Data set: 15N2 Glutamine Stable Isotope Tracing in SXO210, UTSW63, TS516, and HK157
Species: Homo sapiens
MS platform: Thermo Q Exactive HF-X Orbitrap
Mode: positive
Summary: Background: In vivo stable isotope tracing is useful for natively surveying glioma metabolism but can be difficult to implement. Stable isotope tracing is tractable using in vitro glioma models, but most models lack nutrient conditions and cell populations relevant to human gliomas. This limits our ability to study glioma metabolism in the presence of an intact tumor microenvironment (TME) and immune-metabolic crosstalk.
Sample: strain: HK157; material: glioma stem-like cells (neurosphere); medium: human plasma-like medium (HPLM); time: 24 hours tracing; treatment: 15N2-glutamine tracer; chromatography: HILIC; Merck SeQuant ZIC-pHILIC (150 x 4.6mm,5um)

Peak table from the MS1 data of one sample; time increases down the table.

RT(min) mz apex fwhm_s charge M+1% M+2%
9.03 409.951 1.2e5 9 - - -
9.03 230.942 7.9e4 7 - - -
9.03 290.145 4.3e4 11 - - -
9.03 236.950 2.9e4 6 - - -
9.03 169.133 2.5e4 8 - - -
9.03 89.107 2.4e4 11 - - -
9.05 387.969 1.9e5 11 - - -
9.05 393.977 1.3e5 9 - - -
9.05 370.998 5.8e4 8 - - -
9.05 351.011 5.3e4 8 - - -
9.05 431.933 5.3e4 9 - - -
9.05 139.050 2.4e4 7 - - -
9.05 212.076 2.3e4 11 - - -
9.05 281.966 2.3e4 11 - - -
9.05 331.075 2.2e4 18 - - -
9.05 252.924 2.2e4 6 - - -
9.07 349.016 1.6e5 12 - - -
9.07 112.895 6.7e4 14 - - -
9.07 415.960 5.0e4 8 - - -
9.07 382.875 3.4e4 7 - - -
9.07 241.985 2.3e4 8 - - -
9.07 161.977 2.3e4 8 - - -
9.07 386.972 2.2e4 8 - - -
9.09 137.045 3.4e4 12 - - -
9.09 114.892 2.4e4 7 - - -
9.09 400.885 2.2e4 8 - - -
9.13 120.966 3.0e4 25 - - -
9.13 367.990 2.5e4 12 - - -
9.13 452.878 2.5e4 6 - - -
9.15 191.065 6.0e4 9 - - -
9.17 618.958 4.2e4 6 - - -
9.17 632.024 3.7e4 11 - - -
9.17 225.042 3.6e4 20 - - -
9.17 654.006 2.9e4 6 - - -
9.17 150.026 2.6e4 42 - - -
9.17 629.009 2.4e4 5 - - -
9.17 825.056 2.4e4 5 - - -
9.17 157.108 2.3e4 12 - - -
9.17 480.942 2.2e4 8 - - -
9.19 331.053 3.2e5 6 - - -
9.19 97.028 2.7e5 7 - - -
9.19 85.028 2.5e5 8 - - -
9.19 185.041 2.4e5 9 - - -
9.19 342.955 2.2e5 11 1 7 -
9.19 428.035 2.2e5 13 - - -
9.19 565.028 2.0e5 7 - - -
9.19 140.010 2.0e5 8 - - -
9.19 543.046 1.8e5 7 - - -
9.19 360.995 1.6e5 9 - - -
9.19 326.981 1.3e5 11 - - -
9.19 176.961 1.3e5 9 - - -
9.19 382.977 1.1e5 11 - - -
9.19 358.929 9.4e4 12 - - -
9.19 602.983 9.1e4 8 - - -
9.19 398.950 8.5e4 12 - - -
9.19 587.010 8.3e4 6 - - -
9.19 202.957 6.4e4 7 - - -
9.19 145.049 6.3e4 7 - - -
9.19 256.927 5.9e4 6 - - -
9.19 386.991 5.4e4 9 - - -
9.19 116.010 5.2e4 8 - - -
9.19 402.964 4.1e4 8 - - -
9.19 464.968 4.1e4 11 - - -
9.19 624.994 4.0e4 6 - - -
9.19 225.015 3.4e4 8 - - -
9.19 314.145 3.1e4 13 - - -
9.19 562.153 2.8e4 7 - - -
9.19 408.973 2.8e4 14 - - -
9.19 502.924 2.7e4 12 - - -
9.19 333.050 2.7e4 7 - - -
9.19 471.998 2.6e4 13 - - -
9.21 293.097 2.9e5 6 - - -
9.21 336.947 1.6e5 9 - - -
9.21 581.001 9.7e4 8 - - -
9.21 403.130 8.0e4 8 - - -
9.21 180.086 6.9e4 11 - - -
9.21 376.969 5.1e4 11 - - -
9.21 232.139 4.3e4 15 - - -
9.21 127.039 4.2e4 8 - - -
9.21 235.091 4.0e4 7 - - -
9.21 424.947 3.8e4 9 - - -
9.21 465.991 3.3e4 8 - - -
9.21 163.060 3.2e4 9 - - -
9.21 486.950 3.1e4 12 - - -
9.21 462.942 3.0e4 8 - - -
9.21 158.012 2.6e4 22 - - -
9.23 263.086 2.4e5 32 - - -
9.23 136.061 1.8e5 35 - - -
9.23 132.101 7.4e4 32 - - -
9.23 91.039 2.9e4 6 - - -
9.23 142.117 2.4e4 13 - - -
9.24 285.068 3.0e5 30 1 11 -
9.24 242.641 1.8e5 14 2 26 -
9.24 301.042 1.4e5 13 - - -
9.24 450.016 4.7e4 12 - - -
9.24 484.274 4.7e4 11 - - -
9.24 424.958 4.5e4 9 - - -
9.24 440.932 3.7e4 12 - - -
9.24 484.115 3.7e4 8 - - -
9.24 122.096 3.2e4 19 - - -
9.24 146.980 3.2e4 20 - - -
9.24 429.038 2.9e4 13 - - -
9.24 190.071 2.7e4 41 - - -
9.24 311.133 2.7e4 45 - - -
9.26 158.921 1.0e5 42 - - -
9.26 390.071 6.7e4 6 - - -
9.26 201.963 3.0e4 29 - - -
9.28 349.006 1.4e5 12 - - -
9.28 374.098 1.2e5 9 - - -
9.28 305.016 9.9e4 13 - - -
9.28 437.132 6.8e4 11 - - -
9.28 326.999 5.7e4 9 - - -
9.28 396.080 2.5e4 6 - - -
9.30 196.877 5.0e4 45 - - -
9.30 459.113 3.4e4 8 - - -
9.30 258.880 2.6e4 26 - - -
9.30 386.962 2.6e4 13 - - -
9.30 115.094 2.6e4 34 - - -
9.30 322.065 2.5e4 8 - - -
9.30 307.025 2.4e4 46 - - -
9.30 131.117 2.2e4 31 - - -
9.30 279.685 2.2e4 20 - - -
9.32 236.898 4.3e4 15 - - -
9.32 202.107 4.1e4 11 - - -
9.34 142.947 1.8e5 23 - - -
9.34 180.903 9.1e4 21 - - -
9.34 164.929 8.8e4 42 - - -
9.34 300.083 4.1e4 8 - - -
9.34 118.088 3.8e4 20 - - -
9.34 246.921 2.9e4 34 - - -
9.34 110.060 2.6e4 22 - - -
9.34 370.988 2.5e4 11 - - -
9.34 319.071 2.4e4 8 - - -
9.34 194.997 2.2e4 14 - - -
9.34 336.846 2.2e4 49 - - -
9.36 90.074 3.2e4 6 - - -
9.36 518.898 2.8e4 59 - - -
9.36 408.944 2.3e4 5 - - -
9.38 449.075 1.0e5 11 - - -
9.38 220.924 6.1e4 39 - - -
9.38 465.049 4.3e4 9 - - -
9.38 307.050 2.3e4 26 - - -
9.40 427.093 2.6e5 9 1 14 -
9.40 204.051 6.8e4 13 - - -
9.40 251.991 6.4e4 15 - - -
9.40 122.057 6.1e4 9 - - -
9.40 306.973 3.8e4 13 - - -
9.40 231.065 3.3e4 6 - - -
9.40 187.024 3.3e4 14 - - -
9.40 290.144 3.2e4 7 - - -
9.40 396.841 2.5e4 8 - - -
9.40 230.247 2.3e4 16 - - -
9.40 289.946 2.3e4 9 - - -
9.40 273.972 2.3e4 13 - - -
9.40 157.097 2.3e4 11 - - -
9.40 298.051 2.1e4 7 - - -
9.40 487.030 2.1e4 8 - - -
9.42 471.057 3.5e4 9 - - -
9.42 273.036 3.4e4 9 - - -
9.42 174.895 2.9e4 14 - - -
9.44 297.007 2.3e4 14 - - -
9.44 175.118 2.3e4 42 - - -
9.44 440.830 2.2e4 11 - - -
9.46 275.025 1.7e5 14 1 14 -
9.46 290.999 1.1e5 13 - - -
9.46 236.017 7.4e4 11 - - -
9.46 312.981 3.0e4 18 - - -
9.46 264.090 2.6e4 13 - - -
9.48 224.838 4.2e4 35 - - -
9.50 321.912 2.4e4 11 - - -
9.54 178.992 2.2e5 8 - - -
9.54 194.966 1.4e5 7 - - -
9.54 200.974 8.2e4 8 - - -
9.54 216.948 7.5e4 8 - - -
9.54 201.983 3.7e4 6 - - -
9.56 316.082 4.7e4 12 - - -
9.56 232.922 4.0e4 7 - - -
9.56 352.053 3.2e4 19 - - -
9.56 210.940 2.2e4 8 - - -
9.58 589.041 2.1e5 9 1 21 -
9.58 626.997 1.2e5 12 1 23 -
9.58 605.015 7.5e4 13 - - -
9.58 664.953 3.4e4 7 - - -
9.58 261.036 2.7e4 13 - - -
9.58 85.076 2.4e4 41 - - -
9.58 112.075 2.4e4 33 - - -
9.60 426.989 2.9e5 12 1 10 -
9.60 611.023 2.1e5 11 1 19 -
9.60 442.963 1.0e5 9 - - -
9.60 422.034 9.0e4 12 - - -
9.60 648.979 9.0e4 13 1 21 -
9.60 633.005 8.2e4 12 - - -
9.60 364.064 4.8e4 13 - - -
9.60 642.971 3.1e4 11 - - -
9.60 560.063 3.0e4 7 - - -
9.60 221.016 2.2e4 27 - - -
9.62 97.028 3.0e5 11 - - -
9.62 584.086 8.9e4 11 1 22 -
9.62 538.081 6.7e4 11 - - -
9.64 141.113 2.4e5 176 - - -
9.66 113.034 2.5e4 13 - - -
9.66 159.112 2.4e4 48 - - -
9.68 122.089 2.7e4 25 - - -
9.68 194.997 2.3e4 14 - - -
9.68 114.892 2.2e4 67 - - -
9.69 78.955 3.0e5 36 - - -
9.69 94.929 1.5e5 72 - - -
9.69 136.061 1.2e5 12 - - -
9.69 244.932 5.1e4 45 - - -
9.69 400.886 2.9e4 56 - - -
9.69 202.885 2.7e4 43 - - -
9.69 208.934 2.2e4 16 - - -
9.71 390.981 3.0e4 39 - - -
9.71 380.867 2.5e4 18 - - -
9.71 388.225 2.2e4 26 - - -
9.71 120.966 2.1e4 21 - - -
9.71 354.856 2.1e4 14 - - -
9.73 277.102 1.9e5 8 1 7 -
9.73 96.921 1.2e5 42 - - -
9.73 338.883 7.9e4 63 - - -
9.73 320.872 7.0e4 41 - - -
9.73 322.908 6.5e4 63 - - -
9.73 299.083 3.3e4 8 - - -
9.73 396.841 2.7e4 19 - - -
9.75 80.948 1.1e5 69 - - -
9.77 112.895 8.8e4 40 - - -
9.77 168.945 2.8e4 25 - - -
9.77 234.917 2.2e4 20 - - -
9.79 134.117 4.2e4 38 - - -
9.79 260.906 4.1e4 31 - - -
9.79 382.875 4.0e4 39 - - -
9.79 442.856 2.2e4 29 - - -
9.81 278.902 5.3e4 16 - - -
9.81 105.042 3.9e4 110 - - -
9.81 294.876 3.5e4 48 - - -
9.81 206.066 3.1e4 27 - - -
9.81 420.831 2.2e4 35 - - -
9.81 96.927 2.2e4 38 - - -
9.83 178.035 2.4e4 31 - - -
9.85 199.032 3.7e4 7 - - -
9.85 311.943 2.1e4 28 - - -
9.85 438.839 2.1e4 11 - - -
9.87 398.849 5.0e4 34 1 25 -
9.87 205.047 2.7e4 54 - - -
9.87 412.888 2.3e4 15 - - -
9.89 224.907 2.3e4 40 - - -
9.91 362.062 4.2e4 8 - - -
9.91 673.094 4.1e4 14 - - -
9.91 658.123 2.6e4 5 - - -
9.91 637.115 2.4e4 8 - - -
9.91 313.174 2.3e4 20 - - -
9.91 209.012 2.2e4 14 - - -
9.93 189.073 1.1e5 103 - - -
9.93 340.079 9.4e4 8 - - -
9.93 122.106 6.6e4 8 - - -
9.93 200.058 6.0e4 16 - - -
9.93 679.102 5.1e4 8 - - -
9.93 571.999 3.5e4 15 - - -
9.93 314.917 3.0e4 25 - - -
9.95 635.138 2.6e5 12 1 22 -
9.95 136.061 2.5e5 27 - - -
9.95 285.068 2.1e5 14 1 10 -
9.95 589.906 8.4e4 14 - - -
9.95 199.038 8.2e4 19 - - -
9.95 103.086 8.0e4 110 - - -
9.95 198.088 7.6e4 11 - - -
9.95 157.133 7.5e4 58 - - -
9.95 403.130 5.9e4 14 - - -
9.95 649.928 5.4e4 18 - - -
9.95 484.115 4.2e4 8 - - -
9.95 252.048 4.2e4 27 - - -
9.95 227.063 3.7e4 18 - - -
9.95 250.093 2.9e4 20 - - -
9.95 115.094 2.8e4 9 - - -
9.95 151.096 2.8e4 8 - - -
9.95 605.882 2.8e4 12 - - -
9.95 158.165 2.6e4 36 - - -
9.95 508.214 2.6e4 5 - - -
9.95 591.905 2.3e4 12 - - -
9.97 181.028 2.2e5 18 - - -
9.97 293.096 2.2e5 8 - - -
9.97 165.050 1.4e5 143 - - -
9.97 589.006 1.3e5 13 1 31 15
9.97 301.042 1.2e5 12 - - -
9.97 744.080 1.2e5 11 - - -
9.97 589.921 1.1e5 15 1 15 -
9.97 214.090 1.1e5 14 - - -
9.97 346.045 9.3e4 15 - - -
9.97 657.120 9.2e4 11 - - -
9.97 573.933 8.1e4 14 1 38 -
9.97 307.082 7.6e4 8 - - -
9.97 611.931 6.8e4 12 - - -
9.97 170.096 6.5e4 11 - - -
9.97 224.836 6.2e4 11 - - -
9.97 90.074 4.8e4 41 - - -
9.97 627.876 3.8e4 15 - - -
9.97 687.885 3.7e4 9 - - -
9.97 651.924 3.1e4 7 - - -
9.97 197.053 3.0e4 19 - - -
9.97 760.583 2.9e4 7 - - -
9.97 160.060 2.8e4 12 - - -
9.97 677.918 2.8e4 14 - - -
9.97 190.071 2.6e4 20 - - -
9.97 591.979 2.5e4 12 - - -
9.97 672.910 2.2e4 22 - - -
9.97 225.051 2.2e4 13 - - -
9.99 567.939 2.4e5 14 1 12 -
9.99 570.996 1.9e5 12 - - -
9.99 184.073 1.9e5 11 - - -
9.99 331.053 1.7e5 8 - - -
9.99 140.001 1.2e5 14 - - -
9.99 586.973 1.0e5 15 1 25 -
9.99 651.112 9.5e4 11 - - -
9.99 235.092 5.1e4 11 - - -
9.99 627.946 4.7e4 15 - - -
9.99 205.081 4.3e4 11 - - -
9.99 710.032 3.5e4 14 - - -
9.99 605.923 2.9e4 16 - - -
9.99 146.980 2.4e4 9 - - -
9.99 171.131 2.2e4 23 - - -
9.99 264.090 2.2e4 9 - - -
9.99 126.999 2.1e4 11 - - -
10.01 567.927 1.6e5 14 1 21 32
10.01 573.947 1.1e5 15 1 22 -
10.01 589.948 1.1e5 14 - - -
10.01 567.966 8.2e4 14 1 24 -
10.01 122.056 7.4e4 20 - - -
10.01 1014.995 6.6e4 9 - - -
10.01 251.053 6.0e4 20 - - -
10.01 611.974 5.9e4 14 - - -
10.01 428.035 5.9e4 14 - - -
10.01 627.905 4.8e4 12 - - -
10.01 158.012 4.6e4 16 - - -
10.01 1036.970 4.2e4 12 - - -
10.01 605.895 3.9e4 9 - - -
10.01 405.008 3.6e4 12 - - -
10.01 239.105 3.5e4 22 - - -
10.01 410.024 3.3e4 11 - - -
10.01 340.949 3.3e4 21 - - -
10.01 693.893 3.3e4 13 - - -
10.01 547.956 3.2e4 12 - - -
10.01 243.037 3.1e4 13 - - -
10.01 507.791 3.1e4 12 - - -
10.01 572.994 3.0e4 14 - - -
10.01 590.909 2.8e4 9 - - -
10.01 838.036 2.6e4 9 - - -
10.01 194.997 2.2e4 22 - - -
10.03 213.097 1.4e5 16 - - -
10.03 671.910 7.7e4 15 - - -
10.03 611.902 6.6e4 15 - - -
10.03 633.956 6.4e4 16 - - -
10.03 186.123 4.9e4 28 - - -
10.03 595.928 4.8e4 16 - - -
10.03 655.937 4.8e4 15 - - -
10.03 421.171 4.5e4 45 - - -
10.03 546.960 4.3e4 15 - - -
10.03 695.076 3.8e4 13 - - -
10.03 395.085 3.3e4 8 - - -
10.03 689.880 2.9e4 9 - - -
10.03 348.069 2.9e4 12 - - -
10.03 139.050 2.9e4 26 - - -
10.03 164.091 2.8e4 34 - - -
10.03 709.867 2.7e4 19 - - -
10.03 122.073 2.4e4 65 - - -
10.05 122.078 6.7e4 14 - - -
10.05 583.913 4.5e4 14 - - -
10.05 426.990 2.9e4 8 - - -
10.07 238.037 3.9e4 8 - - -
10.07 194.102 3.1e4 54 - - -
10.07 268.131 3.0e4 21 - - -
10.07 118.064 2.8e4 20 - - -
10.07 244.190 2.4e4 35 - - -
10.07 353.954 2.3e4 23 - - -
10.09 110.060 2.4e4 20 - - -
10.09 419.314 2.4e4 58 - - -
10.09 122.088 2.4e4 39 - - -
10.11 176.874 4.6e4 22 - - -
10.11 387.970 2.7e4 12 - - -
10.11 234.909 2.5e4 20 - - -
10.11 352.053 2.2e4 22 - - -
10.13 97.076 3.3e4 32 - - -
10.15 203.052 5.5e4 23 - - -
10.15 360.864 2.2e4 16 - - -
10.15 270.953 2.2e4 14 - - -
10.16 82.945 5.0e4 23 - - -
10.16 266.864 4.5e4 19 - - -
10.16 156.980 2.8e4 6 - - -
10.16 334.959 2.5e4 31 - - -
10.16 172.096 2.4e4 14 - - -
10.16 190.071 2.3e4 16 - - -
10.18 200.893 3.7e4 43 - - -
10.18 234.917 2.2e4 16 - - -
10.18 454.813 2.1e4 20 - - -
10.20 214.983 3.3e4 15 - - -
10.20 136.096 2.3e4 27 - - -
10.20 118.089 2.2e4 9 - - -
10.22 162.899 4.8e4 23 - - -
10.22 250.891 3.7e4 19 - - -
10.22 96.927 2.8e4 16 - - -
10.22 89.107 2.4e4 23 - - -
